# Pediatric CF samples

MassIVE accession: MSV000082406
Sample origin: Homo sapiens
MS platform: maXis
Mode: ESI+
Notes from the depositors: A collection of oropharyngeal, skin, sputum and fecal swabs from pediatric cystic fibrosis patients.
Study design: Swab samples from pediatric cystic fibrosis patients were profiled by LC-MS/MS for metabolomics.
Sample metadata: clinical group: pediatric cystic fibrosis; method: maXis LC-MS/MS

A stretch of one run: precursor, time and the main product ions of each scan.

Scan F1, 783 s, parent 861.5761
858.0976 100;
859.0978 81;
861.5830 68;
309.2787 67;
858.5925 52;
858.6729 51;
859.6550 25;
310.2835 25;
157.1156 24;
513.3898 23;
857.6541 23;
557.4176 21;
859.7136 16;
447.2909 11;
438.2794 11;
177.1212 10;
737.5056 10;
234.8251 9;
422.7967 9;
532.3270 9;
233.1872 9;
859.4457 9;
607.4598 9;
192.1634 9;
438.2444 8;
117.0880 8;
496.3163 8;
679.4598 8;
757.5295 8;
394.9499 8;
188.0955 8;
525.3382 8;
584.6462 8;
466.3075 8;
857.0505 8;
728.4264 8

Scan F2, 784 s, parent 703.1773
365.1353 100;
175.1297 98;
679.4608 58;
291.2135 57;
505.3326 51;
233.1697 50;
447.2894 46;
117.0868 46;
621.4192 44;
389.2478 44;
157.1183 41;
563.3751 36;
186.1195 34;
409.2703 31;
273.1855 30;
380.2459 29;
701.5403 29;
215.1390 28;
307.2618 27;
244.1643 26;
448.2878 23;
680.4573 23;
622.4222 21;
302.2022 20;
438.2880 18;
467.3013 17;
467.8095 17;
331.2157 17;
409.7665 16;
438.7853 16;
564.3849 15;
525.3455 15;
496.3218 14;
251.1833 14;
500.3726 14;
99.0758 12

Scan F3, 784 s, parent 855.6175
853.7195 100;
852.7100 88;
855.6162 78;
309.2766 70;
283.2593 50;
513.3904 39;
557.4174 32;
293.1322 22;
233.1680 14;
558.4161 14;
310.2844 12;
284.2631 9;
175.1258 9;
353.2941 8;
291.2562 8;
852.8081 7;
371.3134 7;
851.6252 7;
370.2498 7;
581.4205 6;
249.1091 6;
717.4200 6;
456.3204 6;
766.5674 6;
852.8632 6;
131.0683 6;
472.3263 6;
338.1051 6;
796.5544 6;
315.2926 6;
335.2883 5;
506.3378 5;
441.3668 5;
430.2816 5;
505.3244 5;
311.2851 5

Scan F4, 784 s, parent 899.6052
337.1031 100;
283.2610 42;
585.4827 25;
365.1349 22;
309.2767 20;
338.1041 20;
586.4844 16;
896.7432 13;
897.7346 12;
557.4167 7;
284.2587 7;
366.1361 6;
897.6635 5;
513.3975 5;
249.1122 5;
293.1411 4

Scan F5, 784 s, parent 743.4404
607.4669 100;
608.4708 42;
325.2086 41;
327.2277 27;
307.2669 13;
609.4733 11;
701.5110 9;
741.5635 9;
675.4885 8;
740.5795 8;
365.1318 8;
90.0566 7;
401.2461 6;
205.1017 6;
403.2521 5;
203.0972 5;
334.2214 5;
740.5002 5;
485.3875 5;
485.3401 5;
619.9066 5;
585.4935 5;
157.1256 4;
477.6734 4;
118.1146 4;
615.3341 4;
386.2713 4;
499.3452 4

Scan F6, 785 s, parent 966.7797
309.2739 100;
966.7805 86;
310.2789 29;
962.6986 10;
963.7552 10;
883.0928 9;
163.1111 9;
177.1071 9;
381.2770 9;
963.6688 9;
271.2550 8;
608.4713 8;
87.0396 8;
263.2290 8;
183.2093 8;
763.5236 8;
315.2853 8;
217.1190 7;
189.1225 7;
846.6487 7;
311.2853 7;
592.9174 7;
323.2730 7;
337.0991 7;
292.9747 7;
361.2403 7;
279.2818 6;
195.1685 6;
583.4547 6;
964.6688 6;
273.1936 6;
295.2888 6;
572.6470 6;
623.5055 6;
680.4697 6;
441.3479 6

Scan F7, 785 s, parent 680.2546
365.1339 100;
337.1028 41;
366.1377 25;
338.1068 8

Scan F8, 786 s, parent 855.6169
852.7142 100;
309.2764 88;
853.7222 61;
855.6229 55;
283.2614 52;
513.3945 32;
557.4183 28;
310.2818 19;
249.1105 18;
514.3976 17;
558.4163 15;
177.1101 14;
233.1731 13;
284.2639 13;
293.1371 12;
437.2351 9;
175.1322 9;
361.7777 8;
717.4269 8;
244.1517 8;
353.3021 7;
393.2044 7;
342.2332 7;
853.5886 6;
133.0826 6;
291.2205 6;
441.3517 6;
364.2454 6;
157.1153 5;
307.7028 5;
407.3068 5;
215.1548 5;
409.2679 5;
303.2151 5;
425.2164 5;
515.3989 5

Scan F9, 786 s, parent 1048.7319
1045.7474 100;
1048.7303 75;
1046.2584 75;
1045.2477 30;
331.2304 25;
1046.7651 24;
795.5441 23;
291.2167 23;
117.0868 23;
233.1722 22;
302.2073 19;
418.2926 16;
273.1870 15;
215.1529 13;
679.4631 13;
505.3384 12;
911.6363 12;
235.1598 10;
360.2616 10;
368.2579 10;
621.4164 10;
274.1869 10;
340.2373 9;
650.4620 9;
737.5261 9;
157.1173 9;
1038.2487 9;
743.4237 8;
155.1056 8;
476.3316 8;
135.1016 8;
744.4085 8;
797.5473 8;
591.3745 8;
447.8188 7;
351.7428 7

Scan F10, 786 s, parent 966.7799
309.2756 100;
966.7756 58;
310.2792 16;
271.2644 13;
627.5125 10;
607.4660 9;
177.1094 8;
882.5879 8;
183.2065 7;
315.2911 7;
371.3269 7;
309.3776 6;
964.1520 6;
313.2742 6;
624.5217 6;
481.4150 6;
543.5721 6;
586.4785 6;
329.2487 5;
169.1584 5;
197.1171 5;
441.3528 5;
210.1148 5;
964.7192 5;
623.4855 5;
211.2080 5;
933.5171 5;
228.2356 5;
645.6154 5;
679.4918 5;
582.4636 5;
692.1831 5;
133.0765 5;
227.2321 5;
707.3926 5;
231.1662 4

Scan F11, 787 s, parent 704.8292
365.1341 100;
447.2917 20;
233.1730 19;
679.4592 18;
175.1289 16;
621.4180 16;
505.3346 16;
563.3776 14;
389.2520 14;
366.1379 14;
186.1208 12;
117.0864 12;
409.2668 10;
215.1410 9;
244.1621 9;
157.1179 9;
291.2142 8;
380.2450 8;
467.3070 8;
273.1830 7;
622.4212 6;
313.1948 6;
467.8113 6;
496.8321 5;
115.0728 5;
506.3417 5;
525.3439 5;
503.3173 5;
351.2238 5;
99.0771 4;
197.1095 4;
438.7846 4;
448.2964 4;
409.7640 4;
496.3248 4;
487.3255 4

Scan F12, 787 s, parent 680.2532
365.1339 100;
337.1029 41;
366.1375 19;
338.1060 6

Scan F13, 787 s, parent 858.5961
309.2753 100;
858.5908 57;
856.1196 52;
513.3920 43;
855.6163 39;
856.6159 29;
514.3934 26;
557.4180 19;
310.2800 15;
249.1080 11;
364.2462 11;
293.1317 8;
441.3641 8;
854.9139 8;
438.2852 7;
99.0750 7;
325.1907 7;
854.7163 7;
558.4253 7;
563.3966 7;
117.0890 6;
233.1687 6;
529.4048 5;
695.6244 5;
175.1297 5;
437.2295 5;
559.4563 5;
342.2299 5;
291.2167 5;
646.4852 5;
149.0911 4;
192.1587 4

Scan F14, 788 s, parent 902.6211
337.1028 100;
365.1337 48;
585.4877 28;
338.1058 27;
586.4884 15;
309.2747 14;
902.6246 10;
900.6518 9;
899.6572 9;
366.1313 7;
898.7424 6;
590.5197 5;
587.5018 5;
900.1354 5;
339.1023 5;
900.1823 4;
557.4116 4

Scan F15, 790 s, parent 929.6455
337.1032 100;
365.1351 63;
615.5321 52;
366.1379 23;
616.5383 23;
338.1049 14;
585.4910 5;
617.5336 5;
589.5140 5;
612.5208 5;
584.4803 4;
607.4610 4

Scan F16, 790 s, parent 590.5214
306.2771 100;
324.2868 42;
308.2913 34;
252.8769 22;
158.9626 19;
265.2504 18;
590.5177 18;
247.2396 16;
337.1049 13;
588.5336 13;
307.2812 11;
320.8597 11;
160.0851 11;
177.1573 9;
236.1907 9;
264.2054 9;
277.1467 9;
277.1755 8;
81.0657 8;
202.8230 8;
291.2069 8;
551.3278 8;
149.1306 8;
316.9605 8;
110.0982 8;
588.4114 8;
262.1816 8;
365.1316 7;
370.3418 7;
282.8200 7;
299.1219 7;
332.2960 7;
306.2315 7;
337.0783 7;
118.1188 7;
136.0838 7

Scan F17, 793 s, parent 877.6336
337.1030 100;
338.1079 19;
365.1321 16;
309.2800 11;
560.4614 9;
562.5158 9;
158.1242 9;
513.4014 9;
184.0818 8;
113.0565 7;
558.4228 7;
756.0681 7;
839.5961 6;
807.5883 6;
311.1056 6;
497.3033 6;
773.6381 6;
376.7609 6;
703.7058 6;
674.7686 6;
465.3022 6;
249.1118 6;
207.2061 5;
523.8629 5;
712.4803 5;
175.1146 5;
460.9876 5;
812.7081 5;
364.7567 5;
737.1322 5;
875.6582 5;
131.0649 5;
216.9145 5;
293.2339 5;
389.2544 5;
273.1979 5

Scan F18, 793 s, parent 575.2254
365.1339 100;
337.1010 88;
261.1073 58;
262.1126 14;
338.1072 13;
184.8869 12;
278.2862 12;
265.2567 11;
89.0510 9;
360.7541 9;
366.1411 8;
133.0813 8;
360.0596 7;
247.2308 7;
302.8008 7;
320.1084 7;
121.0963 7;
261.1530 7;
259.1026 7;
124.9386 6;
216.0773 6;
242.8422 6;
265.1761 6;
244.8439 6;
339.1050 6;
138.9040 5;
287.6931 5;
206.8871 5;
482.7841 5;
163.1499 5;
283.2635 5;
573.1837 5;
474.6986 4

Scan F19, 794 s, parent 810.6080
184.0697 100;
207.9932 20;
806.5648 12;
216.9272 11;
226.9520 10;
177.1090 10;
146.9754 9;
186.0763 8;
363.2908 7;
747.4894 7;
279.2264 7;
365.1443 7;
85.0941 6;
208.8842 6;
474.3687 6;
607.4821 6;
291.9080 6;
181.1591 5;
750.7880 5;
121.0898 5;
780.5446 5;
627.8616 5;
130.0809 5;
133.0712 5;
482.7440 5;
264.2770 5;
807.5644 5;
247.2302 4;
404.7889 4;
430.9156 4;
652.9610 4;
338.2680 4;
362.9336 4;
593.6890 4;
633.4753 4;
284.2621 4

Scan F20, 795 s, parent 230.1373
124.0810 100;
107.0561 82;
148.0816 69;
149.0794 65;
230.1357 64;
189.1136 37;
140.0496 24;
125.0876 16;
104.0469 15;
213.1133 12;
185.0980 11;
172.0781 10;
131.0641 10;
201.1218 9;
118.0591 9;
147.0625 9;
190.0988 9;
79.0268 9;
161.1068 8;
174.0772 8;
177.1105 8;
80.0290 8;
204.1127 8;
150.0683 8;
123.0476 7;
135.0833 7;
214.0835 7;
130.0471 7;
162.0851 7;
171.0742 6;
212.0963 6;
106.0469 6;
147.0876 5

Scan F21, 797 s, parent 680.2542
365.1340 100;
337.1019 48;
366.1377 24;
338.1056 8

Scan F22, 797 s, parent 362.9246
105.0296 100;
163.0701 53;
164.0774 22;
106.0345 12;
319.1637 10;
145.0606 5;
261.0975 5;
90.9708 5;
158.9623 5;
171.0738 5;
163.1271 4;
261.1194 4

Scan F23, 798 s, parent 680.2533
365.1341 100;
337.1018 51;
366.1366 22;
338.1078 8

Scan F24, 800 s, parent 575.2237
337.1039 100;
365.1349 64;
261.1035 41;
366.1360 16;
338.1033 10;
262.1094 5;
263.1628 5;
339.1082 5;
90.9698 5;
435.2308 5;
337.2070 4

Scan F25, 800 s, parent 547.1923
337.1023 100;
233.0740 13;
338.1069 11

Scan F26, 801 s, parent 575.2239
337.1032 100;
365.1346 49;
261.1050 40;
338.1029 20;
366.1376 12;
243.0971 6;
262.1137 6;
233.0772 4

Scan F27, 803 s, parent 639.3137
325.1991 100;
337.1009 88;
338.1046 26;
326.1964 18;
338.1575 11;
168.1118 10;
102.0626 9;
392.7960 8;
177.1117 8;
548.4360 8;
452.8947 8;
365.1527 7;
133.0842 7;
325.1615 7;
323.1636 7;
402.9603 6;
326.0079 6;
421.1425 6;
258.9312 6;
544.7469 6;
244.8983 6;
564.9968 6;
523.2679 6;
393.2022 6;
312.8869 6;
365.0384 6;
454.8582 6;
551.8264 6;
295.1838 5;
422.7531 5;
307.1902 5;
300.1246 5;
432.8567 5;
460.8505 5;
469.8343 5;
595.7483 5

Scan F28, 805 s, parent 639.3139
325.1966 100;
337.1037 97;
338.1082 37;
326.2104 21;
270.1306 11;
133.0778 10;
439.8454 9;
496.8265 8;
240.0117 8;
365.1318 8;
462.8478 8;
341.1133 8;
355.2376 8;
218.1725 8;
580.3669 8;
458.7609 8;
251.1601 8;
568.0212 8;
612.9086 7;
446.8615 7;
461.9569 7;
215.0236 7;
415.8372 7;
513.8075 7;
218.0964 7;
452.8378 7;
288.9252 6;
521.1614 6;
353.8388 6;
286.9171 6;
339.1111 6;
453.7427 6;
596.9653 6;
221.1367 6;
424.8408 6;
613.3510 6

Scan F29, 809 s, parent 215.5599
105.0280 100;
197.0085 82;
160.9874 36;
136.9184 25;
106.0354 15;
118.9570 14;
77.0326 14;
127.9565 14;
116.9611 14;
147.0296 13;
165.9888 13;
169.0802 13;
213.1250 13;
213.1032 13;
178.9952 12;
195.9162 12;
193.1039 12;
154.9272 11;
174.8960 11;
202.0130 10;
160.1136 10;
155.0570 10;
97.0584 9;
203.0127 9;
201.8599 9;
133.0084 9;
96.9922 9;
200.1154 8

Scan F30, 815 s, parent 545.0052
337.1052 100;
233.0760 24;
338.1097 14;
399.0718 13;
417.0833 12;
400.0849 6;
149.0542 5;
267.0518 5;
371.0743 5;
111.9728 5;
418.6894 4;
403.0639 4;
230.0900 4;
483.0478 4

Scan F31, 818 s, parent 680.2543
365.1346 100;
337.1021 42;
366.1373 19;
338.1056 9

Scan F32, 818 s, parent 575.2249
365.1315 100;
337.1034 81;
261.1035 61;
338.1071 32;
233.0771 13;
366.1359 13;
149.0565 9;
427.0918 8;
531.1094 7;
434.2330 6;
488.9564 6;
526.6925 6;
263.1229 6;
386.0841 6;
296.0794 6;
549.7324 6;
337.1623 6;
409.8564 6;
266.0132 6;
490.7466 6;
403.8634 5;
465.7078 5;
163.0695 5;
364.9464 5;
533.7845 5;
475.1439 5;
353.1667 5;
363.8978 5;
527.7385 5;
260.0827 5;
536.6343 4;
478.2421 4;
555.0236 4;
469.1603 4;
423.8631 4;
431.0994 4

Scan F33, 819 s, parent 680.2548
365.1334 100;
337.1024 57;
366.1379 31;
338.1047 9

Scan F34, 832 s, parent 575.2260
337.1032 100;
365.1327 90;
261.1079 56;
366.1420 27;
262.1151 27;
338.1023 12;
233.0760 9;
263.1324 8;
513.8214 8;
489.0519 6;
260.9886 6;
368.9560 6;
408.9799 6;
270.8969 5;
573.1656 5;
515.1672 5;
137.9622 5;
149.0553 5;
494.0771 5;
334.8076 4;
410.8151 4;
396.3473 4;
308.9408 4;
340.1193 4;
417.0851 4;
152.9800 4

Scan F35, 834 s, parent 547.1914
337.1039 100;
338.1075 28;
233.0722 14

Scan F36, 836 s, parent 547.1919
337.1041 100;
338.1068 22;
233.0753 11
